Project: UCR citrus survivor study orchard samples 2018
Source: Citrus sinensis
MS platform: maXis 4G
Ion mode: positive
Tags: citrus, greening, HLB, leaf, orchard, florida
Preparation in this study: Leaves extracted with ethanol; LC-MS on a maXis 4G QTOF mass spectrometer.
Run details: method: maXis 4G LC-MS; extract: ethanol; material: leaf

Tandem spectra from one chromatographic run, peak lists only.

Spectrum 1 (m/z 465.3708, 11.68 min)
s, over 30%: 465.3714 | m, 5 to 30%: 247.0978 / 427.3526 / 463.2692 / 463.3513 | w, up to 5%: 83.0840 / 111.1155 / 120.0452 / 123.0430 / 133.1024 / 149.1338 / 163.0724 / 173.9820 / 181.0838 / 192.0195 / 221.1192 / 228.1031 / 242.2005 / 261.1793 / 303.1609 / 381.2239 / 405.3182

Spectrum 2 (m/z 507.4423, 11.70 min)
s, over 30%: 182.0946 / 196.1118 / 252.1752 / 253.1787 / 281.0781 / 373.2313 / 507.4435 | m, 5 to 30%: 83.0855 / 157.0468 / 179.0851 / 180.0798 / 181.0887 / 194.0960 / 229.0881 / 246.1295 / 252.0732 / 265.0850 / 282.0761 / 299.0886 / 313.1462 / 505.3004 / 505.3484

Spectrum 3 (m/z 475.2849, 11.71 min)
s, over 30%: 257.0818 / 313.1439 | m, 5 to 30%: 187.0393 / 215.0714 / 229.0860 / 258.0886 / 271.0974 / 314.1468 | w, up to 5%: 81.0696 / 201.0517 / 203.0351 / 215.0358 / 216.0360 / 243.1021 / 245.0817

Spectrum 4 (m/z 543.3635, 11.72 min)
s, over 30%: 121.0287 / 257.0819 / 313.1453 | m, 5 to 30%: 187.0406 / 189.0939 / 215.0322 / 215.0686 / 239.0737 / 258.0858 / 259.0973 / 273.1160 / 281.0788 / 297.1156 / 314.1434 / 419.2225 / 475.2814 / 476.2875 | w, up to 5%: 216.0366 / 229.0816 / 242.0538 / 381.1964 / 421.2337

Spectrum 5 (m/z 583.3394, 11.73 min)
s, over 30%: 583.3397 | m, 5 to 30%: 265.0844 | w, up to 5%: 95.0848 / 181.0857 / 200.0486 / 234.1978 / 252.1815 / 266.0880 / 282.2872 / 327.1570 / 340.1151 / 381.2003 / 403.1940 / 513.2700 / 529.4084 / 563.3724 / 570.5154 / 580.3788 / 580.4316 / 581.2736 / 581.3224 / 581.4247

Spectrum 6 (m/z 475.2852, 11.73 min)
s, over 30%: 313.1435 | m, 5 to 30%: 215.0380 / 215.0728 / 229.0446 / 251.0703 / 257.0812 / 271.0987 / 314.1471 / 473.2322 | w, up to 5%: 135.1162 / 154.0795 / 159.1146 / 203.0322 / 229.0893 / 258.0794 / 259.0950 / 315.1450

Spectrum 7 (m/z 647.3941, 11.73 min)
s, over 30%: 647.3921 | m, 5 to 30%: 119.0848 / 257.0785 / 313.1425 / 645.4683 | w, up to 5%: 95.0840 / 117.0328 / 126.0538 / 137.0954 / 197.0783 / 203.0367 / 245.0753 / 255.1187 / 277.2297 / 318.3000 / 333.2050 / 389.2164 / 456.3549 / 507.3839 / 519.4071 / 633.4623 / 645.5474

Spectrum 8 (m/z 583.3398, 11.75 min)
s, over 30%: 583.3421 | m, 5 to 30%: 264.2685 / 265.0839 / 282.2772 / 570.5101 | w, up to 5%: 121.1007 / 207.2116 / 252.2664 / 265.2630 / 266.0559 / 266.0875 / 266.1566 / 269.1032 / 286.0723 / 300.2879 / 318.2969 / 327.1629 / 343.1453 / 397.3712 / 581.2778 / 581.3281 / 581.4189

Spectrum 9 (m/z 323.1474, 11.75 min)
s, over 30%: 281.0781 / 323.1507 | m, 5 to 30%: 153.0718 / 203.0291 / 213.0552 / 227.0706 / 230.8622 / 239.0721 / 241.0482 / 242.0851 / 255.0698 / 259.0964 / 265.1453 / 267.0982 / 270.0805 / 271.0923 / 282.0846 / 294.0763 / 297.1147 / 299.0826 / 311.1323 / 321.1339

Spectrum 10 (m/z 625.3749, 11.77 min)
s, over 30%: 625.3748 | m, 5 to 30%: 623.3674 | w, up to 5%: 97.1025 / 123.0417 / 210.0905 / 232.0453 / 245.9383 / 247.9343 / 285.0077 / 311.2977 / 313.2722 / 321.2138 / 403.1761 / 404.1876 / 418.0267 / 566.4462 / 579.3788 / 622.0251 / 622.3387 / 623.0254 / 623.4356 / 623.5240

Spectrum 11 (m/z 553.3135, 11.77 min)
s, over 30%: 297.0733 / 550.6318 / 551.6346 / 553.3143 | m, 5 to 30%: 196.1109 / 221.1633 / 223.0998 / 228.1399 / 233.0818 / 275.1595 / 286.1707 / 295.2775 / 296.2669 / 297.1833 / 298.3508 / 315.0796 / 327.1624 / 477.2317 / 550.2434 / 551.2678 / 551.3978 / 551.5037

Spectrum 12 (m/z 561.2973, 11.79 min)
s, over 30%: 403.1872 / 561.2984 | m, 5 to 30%: 281.0799 / 381.2064 / 404.1961 / 559.4276 / 559.5151 | w, up to 5%: 119.0855 / 142.0695 / 194.0739 / 204.0701 / 233.0827 / 243.0660 / 279.1656 / 298.1127 / 323.1400 / 334.9597 / 339.1321 / 379.1761 / 459.2603 / 537.1374 / 558.3405

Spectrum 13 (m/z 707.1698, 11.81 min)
s, over 30%: 707.1684 | m, 5 to 30%: 245.0813 / 283.0464 / 351.1224 / 356.0749 / 705.3969 | w, up to 5%: 119.0873 / 209.0320 / 225.0688 / 226.0432 / 268.0002 / 276.2654 / 299.0751 / 302.0604 / 371.1008 / 372.1097 / 373.0941 / 446.1197 / 447.1177 / 530.4963 / 703.5385 / 705.4581

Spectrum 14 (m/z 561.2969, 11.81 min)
s, over 30%: 381.2081 / 403.1878 / 561.2986 | m, 5 to 30%: 166.0557 / 177.0867 / 196.1133 / 254.1918 / 267.1361 / 283.1342 / 311.1665 / 313.1360 / 325.1449 / 382.2137 / 404.1790 / 405.1984 / 500.3711 / 502.4385 / 558.3913 / 559.3317 / 559.4000 / 559.4618 / 559.5203

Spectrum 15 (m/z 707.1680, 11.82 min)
s, over 30%: 276.2716 / 707.1689 | m, 5 to 30%: 109.1049 / 131.0903 / 134.0618 / 134.1038 / 147.1189 / 203.1062 / 268.0554 / 272.2588 / 310.3149 / 351.1228 / 355.0697 / 357.0697 / 395.2589 / 447.1192 / 530.4941 / 531.4997 / 579.9899 / 705.4046 / 705.5013 / 705.5508

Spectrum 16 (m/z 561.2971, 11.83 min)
s, over 30%: 381.2090 / 382.2111 / 403.1883 / 561.2986 | m, 5 to 30%: 93.0708 / 109.1039 / 166.0508 / 198.1331 / 239.0652 / 283.0963 / 313.1426 / 325.1452 / 353.2100 / 404.1853 / 558.4012 / 559.2413 / 559.3626 / 559.4018 / 559.5092 | w, up to 5%: 189.0524 / 297.1125 / 326.1388

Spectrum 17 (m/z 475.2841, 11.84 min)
s, over 30%: 257.0807 / 313.1424 / 475.2855 | m, 5 to 30%: 137.0528 / 187.0398 / 201.0875 / 203.0324 / 204.0411 / 205.0599 / 239.0740 / 242.0586 / 255.1245 / 258.0783 / 259.0934 / 273.0948 / 274.1164 / 308.1015 / 325.1449 / 419.2396 / 473.2432 / 473.2939 / 473.3939

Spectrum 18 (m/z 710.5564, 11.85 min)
s, over 30%: 276.2661 / 707.1710 / 707.3824 / 708.1759 / 710.5485 | m, 5 to 30%: 133.0982 / 203.1790 / 229.0824 / 234.1237 / 262.2502 / 267.0707 / 277.2726 / 312.2547 / 313.1398 / 324.1209 / 326.1849 / 327.1618 / 379.1457 / 395.2566 / 530.4857 / 531.4956 / 707.4780

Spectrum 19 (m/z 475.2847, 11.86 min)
s, over 30%: 251.0665 / 257.0815 / 313.1417 / 475.2843 | m, 5 to 30%: 125.0605 / 137.1300 / 165.0896 / 169.0875 / 191.0346 / 203.0346 / 215.0335 / 215.0686 / 216.0363 / 242.0621 / 255.0291 / 258.0827 / 259.0990 / 260.1071 / 271.0944 / 314.1451 / 419.2192 / 473.3479

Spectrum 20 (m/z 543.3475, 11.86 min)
s, over 30%: 257.0810 / 313.1444 / 475.2841 | m, 5 to 30%: 203.0361 / 215.0340 / 215.0690 / 258.0831 / 259.0931 / 314.1479 / 315.1604 / 419.2217 / 476.2875 / 477.2861 | w, up to 5%: 133.1013 / 177.0202 / 229.0868 / 229.1934 / 239.0712

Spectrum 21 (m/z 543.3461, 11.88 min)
s, over 30%: 257.0823 / 258.0855 / 313.1440 / 475.2819 | m, 5 to 30%: 121.1036 / 175.0363 / 203.0359 / 214.0634 / 215.0334 / 215.0648 / 216.0406 / 229.1947 / 267.1195 / 274.0685 / 291.1920 / 314.1471 / 381.2032 / 476.2791 / 477.2952 / 540.5358 / 541.2952 / 541.3203

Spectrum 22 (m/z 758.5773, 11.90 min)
s, over 30%: 306.3174 / 324.3274 / 550.5206 / 568.5305 / 569.5327 | m, 5 to 30%: 244.2286 / 277.1791 / 307.3180 / 532.5139 / 551.5239 / 564.5434 / 570.5380 / 589.4448 / 740.5787 / 758.5690 | w, up to 5%: 95.0859 / 137.1302 / 335.1241 / 402.1841 / 533.5168 / 552.5242 / 582.5433

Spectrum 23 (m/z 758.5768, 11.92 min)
s, over 30%: 324.3281 / 550.5180 / 551.5250 / 568.5316 / 569.5360 / 582.5464 | m, 5 to 30%: 277.1807 / 306.3126 / 325.3255 / 564.5402 / 565.5313 / 568.4788 / 570.5426 / 580.5253 / 583.5486 / 589.4429 / 635.4862 / 740.5790 / 741.5810 / 755.4960 / 755.5724 / 758.5779

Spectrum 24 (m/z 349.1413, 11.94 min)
s, over 30%: 349.1418 | m, 5 to 30%: 187.0612 / 221.0829 / 252.1359 / 340.7827 / 347.2589 | w, up to 5%: 127.1464 / 137.1322 / 165.1255 / 175.1444 / 188.0369 / 191.1186 / 209.1278 / 245.0745 / 251.1364 / 265.1615 / 279.1066 / 283.1319 / 332.1899 / 333.2018 / 347.1184 / 347.1851

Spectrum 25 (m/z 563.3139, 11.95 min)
s, over 30%: 334.1178 / 335.1246 / 403.1882 / 563.3143 | m, 5 to 30%: 177.0549 / 336.1267 / 404.1922 | w, up to 5%: 319.0961 / 405.1926

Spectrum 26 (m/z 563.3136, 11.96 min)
s, over 30%: 334.1196 / 403.1893 / 563.3140 | m, 5 to 30%: 177.0548 / 335.1234 / 404.1895 | w, up to 5%: 123.0393 / 145.0282 / 251.0706 / 319.0944 / 405.1898 / 560.5003 / 561.3185

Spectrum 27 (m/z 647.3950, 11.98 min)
s, over 30%: 313.1446 | m, 5 to 30%: 203.0306 / 215.0347 / 257.0808 / 271.0970 / 314.1486 / 645.4659 / 647.3962 | w, up to 5%: 215.0685 / 245.0788 / 313.0971 / 507.3764

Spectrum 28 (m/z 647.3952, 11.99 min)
s, over 30%: 313.1446 | m, 5 to 30%: 257.0808 / 271.0985 / 314.1501 / 647.3896 | w, up to 5%: 211.0779 / 215.0294 / 217.0500 / 229.0865 / 245.0793 / 339.2835 / 508.3885 / 645.4625

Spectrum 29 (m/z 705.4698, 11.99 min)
s, over 30%: 705.4736 | m, 5 to 30%: 109.1025 / 123.0415 / 148.0838 / 157.1031 / 189.0510 / 250.1594 / 264.1023 / 265.2889 / 313.1488 / 314.1522 / 334.1197 / 335.1382 / 336.2004 / 395.2543 / 416.3506 / 447.2413 / 579.9736 / 633.2405 / 677.1900 / 702.5525 / 703.5135

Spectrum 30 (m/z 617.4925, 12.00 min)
s, over 30%: 617.4908 | m, 5 to 30%: 465.3697 / 533.4329 / 615.4692 | w, up to 5%: 123.1182 / 296.1502 / 335.2594 / 337.2764 / 338.2857 / 403.1963 / 466.3734 / 534.4424 / 535.4092 / 540.0038 / 599.4755 / 599.5051 / 614.4881 / 615.2729 / 615.3649 / 615.4272 / 615.5179 / 615.5804
